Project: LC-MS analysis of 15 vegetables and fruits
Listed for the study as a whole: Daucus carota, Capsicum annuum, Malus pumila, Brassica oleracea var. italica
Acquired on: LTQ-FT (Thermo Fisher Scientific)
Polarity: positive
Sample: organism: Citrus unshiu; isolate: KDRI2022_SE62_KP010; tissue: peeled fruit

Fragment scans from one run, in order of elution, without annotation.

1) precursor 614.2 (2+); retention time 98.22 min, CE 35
221.0 12
297.5 13
305.4 17
307.5 36
315.2 14
327.1 14
403.1 13
415.2 36
441.2 14
505.2 14
523.6 14
553.3 19
555.4 18
564.5 20
565.5 14
572.4 54
573.3 16
578.2 34
586.1 13
595.4 53
596.2 100
597.3 92

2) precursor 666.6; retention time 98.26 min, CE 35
308.3 8
311.3 11
350.4 8
481.4 12
550.4 14
557.8 11
560.9 8
562.3 15
579.5 12
583.1 9
599.5 8
606.6 8
617.4 18
619.8 15
622.1 14
625.7 10
630.3 31
631.3 20
634.1 16
635.3 12
648.4 100
649.6 9

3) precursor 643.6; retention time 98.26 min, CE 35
299.1 5
308.5 9
335.4 100
336.4 24
362.9 8
372.0 5
409.9 11
410.9 10
437.2 5
501.2 6
513.4 5
527.5 8
569.6 6
583.3 7
585.7 13
594.3 5
605.1 6
607.0 6
607.7 5
625.2 37
626.0 22
643.6 7

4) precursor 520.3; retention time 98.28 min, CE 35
268.4 15
295.0 6
296.5 31
309.2 6
368.9 31
381.2 8
383.3 16
394.6 11
428.3 6
432.9 8
443.3 6
447.5 8
460.3 8
461.5 12
462.6 8
477.2 7
489.2 100
490.5 7
501.4 53
502.4 41
503.4 31
504.3 13

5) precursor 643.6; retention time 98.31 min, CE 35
309.2 9
323.1 9
325.2 11
334.5 12
335.5 100
336.5 21
356.2 8
395.2 8
436.7 12
441.5 7
487.2 12
491.5 10
511.3 8
523.2 8
569.3 12
597.5 22
607.3 26
608.1 10
614.8 9
625.4 71
626.5 9
643.5 16

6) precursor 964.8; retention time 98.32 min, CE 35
312.3 27
352.2 30
470.4 41
482.6 18
494.5 27
511.8 40
514.6 67
615.4 29
622.0 17
634.3 68
661.6 46
683.3 21
701.4 100
744.3 62
801.4 20
882.9 55
886.2 62
918.6 22
941.4 45
944.4 37
946.5 31
947.7 55

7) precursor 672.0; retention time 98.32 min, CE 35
296.7 7
307.3 5
357.1 5
363.4 7
478.6 6
481.2 5
496.8 6
499.3 6
503.3 11
513.6 7
523.1 7
551.4 8
611.8 7
618.5 7
622.5 8
625.5 9
627.3 12
635.4 17
636.3 7
653.4 100
654.3 13
655.2 7

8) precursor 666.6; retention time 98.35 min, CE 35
197.2 16
254.1 32
262.1 16
311.4 21
482.0 19
508.3 17
531.3 30
558.1 16
567.3 22
597.1 19
608.4 23
609.5 20
610.3 16
620.0 25
622.3 29
624.2 30
630.3 38
631.1 20
632.3 18
635.4 24
648.3 100
649.5 62

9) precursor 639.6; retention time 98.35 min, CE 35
247.1 13
282.3 72
308.4 9
333.3 25
369.2 10
370.3 13
371.3 29
372.3 16
387.1 13
389.2 64
390.4 43
406.6 26
407.7 24
529.3 8
576.8 11
594.7 77
604.9 9
611.7 23
612.7 22
621.6 79
622.5 100
623.3 11

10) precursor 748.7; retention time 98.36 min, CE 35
215.2 41
255.2 41
281.3 30
348.2 33
383.3 43
407.0 30
435.5 27
447.0 32
486.9 29
518.2 26
578.9 37
604.8 25
613.5 42
634.7 43
644.2 30
658.6 26
664.7 34
688.0 100
702.8 31
729.7 96
730.6 84
731.5 27

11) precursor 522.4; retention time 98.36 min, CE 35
184.1 35
504.4 100

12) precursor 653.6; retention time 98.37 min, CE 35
201.0 18
215.1 17
219.0 8
233.0 9
283.3 6
299.2 6
323.4 7
327.4 9
333.4 6
341.3 8
345.4 7
350.6 7
371.4 13
383.4 49
389.4 17
401.2 18
403.2 14
443.5 12
607.2 8
618.5 11
634.9 17
635.7 100

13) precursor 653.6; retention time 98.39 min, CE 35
215.1 9
265.3 10
323.4 10
333.3 8
345.2 13
355.2 17
365.4 8
371.3 14
383.4 48
389.3 22
401.3 28
403.3 8
406.9 8
439.4 11
523.4 12
593.6 21
599.4 17
612.2 8
618.3 8
619.3 8
635.1 44
635.7 100

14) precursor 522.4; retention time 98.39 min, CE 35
184.0 37
503.8 6
504.5 100

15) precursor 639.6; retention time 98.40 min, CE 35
205.1 12
247.1 13
282.3 100
333.4 21
369.4 19
371.3 21
372.3 8
388.5 17
389.3 57
390.3 46
406.3 9
407.1 36
407.9 13
457.7 9
591.3 8
594.5 100
605.0 15
611.6 29
612.5 15
621.4 41
622.0 18
622.6 77

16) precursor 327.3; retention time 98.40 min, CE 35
214.2 5
250.2 12
282.2 86
310.2 100

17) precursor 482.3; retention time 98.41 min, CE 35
227.3 7
253.2 5
293.3 8
316.2 4
338.1 5
341.3 75
371.3 4
401.5 8
421.2 7
433.4 5
436.3 10
451.2 17
454.1 5
463.7 11
464.3 100
465.4 28

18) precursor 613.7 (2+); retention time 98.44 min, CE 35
279.3 4
314.7 4
415.3 6
427.4 7
433.2 5
469.3 4
524.8 7
570.9 5
572.4 28
573.4 10
578.5 7
579.4 15
596.3 42
597.2 100
597.8 6
990.8 4

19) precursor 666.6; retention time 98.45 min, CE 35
275.2 19
305.2 12
310.2 12
330.9 12
379.4 12
388.3 16
389.4 31
403.5 17
418.3 17
430.1 14
455.4 28
523.3 19
563.2 26
601.1 13
601.7 12
608.4 20
622.9 13
633.5 20
635.5 12
647.4 14
650.4 100
651.5 36

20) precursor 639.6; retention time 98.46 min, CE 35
206.1 6
265.2 6
282.3 88
333.4 23
369.3 6
370.3 9
371.2 31
372.3 21
387.2 17
388.1 8
389.4 54
390.4 39
406.9 26
407.8 18
436.2 7
467.3 10
573.4 9
594.6 100
611.6 21
612.6 10
621.5 49
622.4 54

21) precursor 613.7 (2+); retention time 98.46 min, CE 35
255.2 8
282.5 9
283.4 6
291.3 6
307.3 9
309.3 8
333.3 7
369.3 6
406.8 6
415.4 22
436.8 7
543.0 7
564.5 6
565.2 9
567.8 7
568.6 6
572.3 35
573.1 7
578.1 12
595.6 46
596.7 28
597.4 100

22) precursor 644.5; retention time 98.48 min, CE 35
257.3 5
301.0 6
335.4 5
459.2 8
626.8 11
627.4 100

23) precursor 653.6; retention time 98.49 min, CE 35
201.1 5
215.1 9
219.0 6
247.2 6
265.3 5
333.1 7
371.2 6
373.1 6
383.2 34
385.3 7
389.3 9
401.2 18
403.4 10
407.0 6
439.4 6
579.4 9
595.3 7
599.4 7
607.8 7
617.4 9
618.4 8
635.6 100

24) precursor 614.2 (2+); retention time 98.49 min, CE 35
270.8 5
293.0 11
305.3 7
307.2 10
309.2 8
315.2 7
327.6 4
337.2 6
415.2 13
505.5 9
526.5 12
535.5 5
553.5 13
555.8 12
567.8 11
569.3 6
572.2 24
573.3 11
580.6 5
595.4 5
596.3 23
597.4 100

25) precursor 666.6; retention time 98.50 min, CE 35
234.9 27
271.1 19
311.2 24
312.6 19
361.4 35
399.6 26
406.9 19
459.5 22
507.5 21
513.4 22
529.7 19
565.2 24
594.2 19
608.3 39
619.3 49
622.6 39
624.2 22
633.3 25
642.6 20
649.7 24
650.4 100
651.5 75

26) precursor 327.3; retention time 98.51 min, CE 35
250.3 7
282.3 100
292.2 5
309.5 8
310.2 97

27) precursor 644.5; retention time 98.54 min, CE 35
301.1 7
459.2 7
627.2 100

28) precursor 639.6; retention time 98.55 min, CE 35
204.9 5
218.9 5
249.3 7
261.2 5
283.3 6
333.2 8
369.3 15
371.2 20
387.2 13
389.3 100
395.2 7
406.9 52
419.2 9
449.5 5
507.6 4
551.2 8
563.1 9
565.4 5
595.8 6
605.4 5
611.6 24
621.5 90

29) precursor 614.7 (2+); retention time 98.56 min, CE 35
235.2 6
307.2 19
309.0 5
315.2 6
327.3 4
351.2 6
415.2 14
441.2 5
450.0 4
505.3 4
524.3 5
547.2 6
551.2 6
553.4 10
559.6 6
565.1 10
572.4 16
573.3 15
577.8 4
579.0 19
596.7 68
597.5 100

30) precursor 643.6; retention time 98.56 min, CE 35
257.0 6
309.0 5
335.7 5
459.3 12
626.9 33
627.5 100

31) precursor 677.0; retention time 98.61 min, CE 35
263.3 12
333.6 28
337.4 11
432.0 9
443.3 17
489.1 11
497.3 12
505.4 12
549.3 12
588.4 16
602.3 10
604.5 11
615.2 11
618.2 11
619.5 11
623.2 11
630.4 24
631.4 11
640.5 17
643.5 11
658.4 100
659.4 54

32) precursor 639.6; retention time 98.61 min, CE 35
190.9 6
249.4 6
277.1 6
312.8 5
316.9 4
351.0 7
369.3 19
371.2 35
387.2 10
389.3 97
403.4 7
406.8 50
507.4 5
563.3 9
579.6 6
604.4 9
611.6 18
621.5 100
622.5 12

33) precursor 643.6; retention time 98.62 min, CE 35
265.2 4
301.1 6
335.6 4
459.3 7
627.2 100

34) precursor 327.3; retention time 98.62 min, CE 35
228.2 5
250.3 9
282.3 100
309.5 14
310.2 88

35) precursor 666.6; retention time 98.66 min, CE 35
311.2 14
387.2 15
406.9 12
417.4 14
461.2 12
491.3 12
505.4 17
509.4 10
521.3 12
536.9 12
565.3 16
567.3 13
577.3 10
579.3 20
607.4 15
621.3 22
623.2 28
631.1 17
633.1 11
648.6 15
649.6 100
650.5 11

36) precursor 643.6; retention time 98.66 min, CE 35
270.2 8
282.2 12
308.4 8
309.4 8
323.1 9
335.4 100
336.6 26
407.4 9
427.5 7
472.8 10
490.5 11
495.3 9
569.4 17
580.2 7
583.6 17
586.1 13
593.2 10
596.6 14
597.6 7
625.5 49
626.2 22
643.7 11

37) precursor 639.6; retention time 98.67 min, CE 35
275.2 5
283.4 10
311.3 5
369.4 15
371.3 17
373.3 5
387.2 11
389.3 100
406.9 56
430.0 5
449.3 4
491.1 5
551.2 8
581.4 4
603.8 7
611.6 26
621.5 98
622.6 5

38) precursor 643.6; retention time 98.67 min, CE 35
335.3 5
459.2 10
627.3 100

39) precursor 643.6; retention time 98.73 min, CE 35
301.0 7
308.6 11
323.2 11
335.4 100
336.4 24
349.1 8
371.3 7
414.7 6
449.5 8
453.6 9
455.8 8
457.9 8
511.8 14
555.5 8
565.0 10
597.5 15
599.8 9
607.5 11
615.5 9
625.3 55
626.4 17
643.7 12

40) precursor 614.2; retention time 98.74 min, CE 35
293.0 7
306.1 5
307.4 8
309.1 11
315.0 6
341.3 6
361.0 5
415.3 18
474.2 6
481.0 6
509.1 5
519.5 5
540.4 6
553.1 7
565.0 7
567.6 14
572.3 16
577.6 10
579.4 5
595.5 17
596.7 40
597.3 100

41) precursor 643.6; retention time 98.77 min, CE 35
282.0 4
327.3 5
329.2 5
335.3 100
336.6 33
337.5 5
363.3 5
372.1 7
387.3 5
461.3 5
487.3 5
490.5 5
537.3 5
581.5 5
583.4 7
597.3 9
614.6 4
625.5 56
626.4 9

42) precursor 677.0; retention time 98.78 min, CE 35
286.3 12
353.1 12
421.3 12
441.1 14
477.5 35
546.8 13
573.9 13
585.5 41
589.4 13
605.3 27
614.7 20
617.5 35
618.6 15
619.4 27
627.1 13
632.7 33
633.7 12
640.8 23
648.3 27
658.5 60
659.3 100
660.2 23

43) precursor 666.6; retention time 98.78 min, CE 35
267.9 9
396.4 7
403.0 7
415.9 8
430.7 7
452.4 8
476.7 7
515.8 8
570.2 12
580.4 9
590.6 10
601.3 8
615.3 7
619.3 13
622.5 14
624.6 11
630.4 9
632.6 7
633.3 22
635.6 13
650.6 100
651.5 21

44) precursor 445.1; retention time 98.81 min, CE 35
151.8 8
162.8 9
181.1 10
192.1 10
193.3 10
209.1 8
239.2 15
255.2 34
267.3 10
291.3 10
300.9 9
313.0 9
370.9 13
371.8 9
373.4 19
387.1 10
389.4 10
401.1 21
416.7 12
426.6 23
427.4 68
429.0 100

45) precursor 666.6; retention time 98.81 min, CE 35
315.9 9
328.9 9
333.5 7
370.5 8
371.5 7
417.5 9
463.7 14
471.5 11
551.3 12
567.2 10
599.3 11
608.2 20
610.8 17
615.1 8
619.4 14
622.8 10
632.3 7
633.4 27
634.4 12
650.5 100
651.7 9
660.0 22

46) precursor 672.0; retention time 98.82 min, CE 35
227.1 9
235.2 7
265.1 13
337.3 10
439.3 10
457.1 11
463.8 10
523.0 7
541.4 8
567.5 10
586.3 7
587.2 7
597.8 8
611.4 16
613.4 26
618.5 8
622.5 7
635.2 9
637.0 16
643.8 6
653.5 100
654.6 14

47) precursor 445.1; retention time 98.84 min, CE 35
191.1 6
191.9 20
193.1 9
223.1 7
238.7 6
255.1 8
271.3 7
291.4 6
341.0 20
372.7 7
377.3 8
385.7 6
389.2 13
396.2 6
407.1 7
409.2 14
413.1 6
417.4 7
426.5 17
427.3 34
429.1 100
445.0 11

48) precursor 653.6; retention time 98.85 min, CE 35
200.9 15
204.9 8
215.2 12
265.3 14
313.4 10
327.1 11
333.3 11
355.3 10
369.3 12
373.2 9
383.3 65
389.5 18
401.1 26
403.3 14
439.3 10
443.4 10
575.8 8
583.4 11
599.6 14
617.4 11
634.9 20
635.6 100

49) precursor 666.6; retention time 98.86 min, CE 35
310.4 22
311.4 23
358.9 14
377.2 34
390.0 28
415.0 16
460.8 14
496.5 16
525.8 18
558.5 29
588.6 14
609.9 19
622.9 43
624.6 30
625.5 17
632.4 46
633.6 21
636.1 15
649.5 47
650.3 100
651.2 39
652.1 19

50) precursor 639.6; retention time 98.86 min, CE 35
203.0 9
204.9 14
247.3 13
249.3 13
265.2 10
282.4 93
333.5 27
369.3 20
370.2 8
371.3 47
372.4 15
373.5 7
387.0 10
389.2 77
390.3 62
406.9 37
407.8 25
594.6 100
611.7 24
612.5 28
621.5 66
622.5 65

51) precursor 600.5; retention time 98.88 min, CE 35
301.1 5
415.3 9
583.2 100

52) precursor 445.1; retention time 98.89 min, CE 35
151.0 10
192.0 20
195.1 18
206.9 9
208.9 16
261.8 14
300.9 11
303.4 10
313.4 13
317.3 10
341.0 11
357.2 11
370.8 9
372.2 9
373.3 9
374.5 9
375.5 15
381.4 11
389.3 11
426.3 22
427.3 78
429.0 100

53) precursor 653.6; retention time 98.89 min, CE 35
201.0 9
215.1 7
229.0 5
323.2 7
333.3 6
355.4 8
369.4 7
371.0 10
373.2 6
383.3 35
389.5 13
401.3 13
403.4 9
407.0 8
443.4 7
445.3 6
551.3 5
565.5 5
593.2 9
599.6 16
634.8 11
635.6 100

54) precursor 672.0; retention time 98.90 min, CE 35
265.0 11
287.2 6
365.3 8
369.3 6
377.1 6
381.0 9
386.9 7
417.4 8
475.5 7
523.4 8
583.7 9
597.3 20
613.3 10
622.4 11
625.4 21
627.4 16
630.2 7
635.6 18
640.5 6
653.4 100
654.3 13
671.6 7

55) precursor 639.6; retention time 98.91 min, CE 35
249.2 8
265.2 8
282.2 100
283.2 15
333.5 18
369.2 12
371.2 37
372.3 13
387.3 8
388.3 7
389.3 75
390.3 35
391.3 14
406.9 50
407.9 23
525.6 7
594.7 93
604.8 10
611.5 38
612.6 35
621.5 69
622.5 98

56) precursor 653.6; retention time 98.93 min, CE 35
201.0 16
215.1 9
229.2 7
265.3 7
333.0 9
349.7 7
355.4 9
369.3 10
371.1 10
373.4 7
383.3 56
387.2 8
389.3 21
401.3 26
403.4 9
406.9 8
443.3 8
593.4 13
599.7 8
617.6 10
634.8 22
635.7 100

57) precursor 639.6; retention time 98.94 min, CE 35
247.1 12
265.3 7
282.3 100
333.4 13
335.4 6
369.3 16
370.4 12
371.3 33
372.3 8
387.2 13
388.4 15
389.2 60
390.3 33
406.8 37
407.9 25
429.8 6
594.7 81
605.2 12
611.5 34
612.5 18
621.6 56
622.6 78

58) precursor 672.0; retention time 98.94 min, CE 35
265.2 17
339.3 10
349.1 10
355.3 12
365.2 12
409.1 9
417.4 18
419.3 10
448.4 9
468.9 12
509.0 20
523.3 10
541.4 13
557.4 13
563.4 10
609.6 13
611.5 21
625.6 13
627.2 15
635.4 18
653.5 100
654.3 45

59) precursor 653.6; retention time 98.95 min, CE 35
201.0 10
214.9 17
229.1 9
257.2 9
333.3 10
341.1 19
371.2 8
373.2 10
374.4 12
383.4 53
384.3 50
388.6 11
389.6 15
401.3 27
402.4 9
404.1 11
599.0 9
600.8 9
613.1 8
624.2 11
635.5 9
636.6 100

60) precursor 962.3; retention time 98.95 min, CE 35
313.0 38
397.4 38
401.2 39
443.0 47
523.5 44
531.6 58
583.1 41
593.7 65
603.3 50
632.5 47
687.3 70
755.6 49
815.9 83
857.6 44
863.2 47
866.1 62
887.9 77
901.5 93
913.3 49
915.8 37
932.6 100
943.7 67

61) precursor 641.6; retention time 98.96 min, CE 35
282.4 73
283.4 25
333.5 51
335.6 39
359.4 13
371.7 14
388.5 13
389.2 27
390.5 44
391.3 28
407.9 24
409.1 32
493.3 13
565.3 16
567.3 14
595.7 100
597.2 14
612.6 17
622.5 56
623.6 73
624.4 12
641.5 13

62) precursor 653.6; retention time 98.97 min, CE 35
200.9 24
205.0 14
219.0 17
229.1 15
327.2 17
333.3 13
342.3 10
355.4 25
369.5 20
383.2 60
384.3 15
389.2 26
390.4 12
401.3 19
591.2 15
605.4 19
608.6 11
613.1 12
618.1 22
619.2 24
635.8 33
636.7 100

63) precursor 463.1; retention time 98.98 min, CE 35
163.0 11
192.9 24
193.9 20
207.1 10
209.2 14
223.1 8
239.1 8
349.2 9
375.3 17
389.3 10
399.4 9
401.4 21
403.5 14
405.3 9
411.2 11
413.4 9
416.3 9
418.7 22
443.2 8
444.6 47
445.4 100
462.9 24
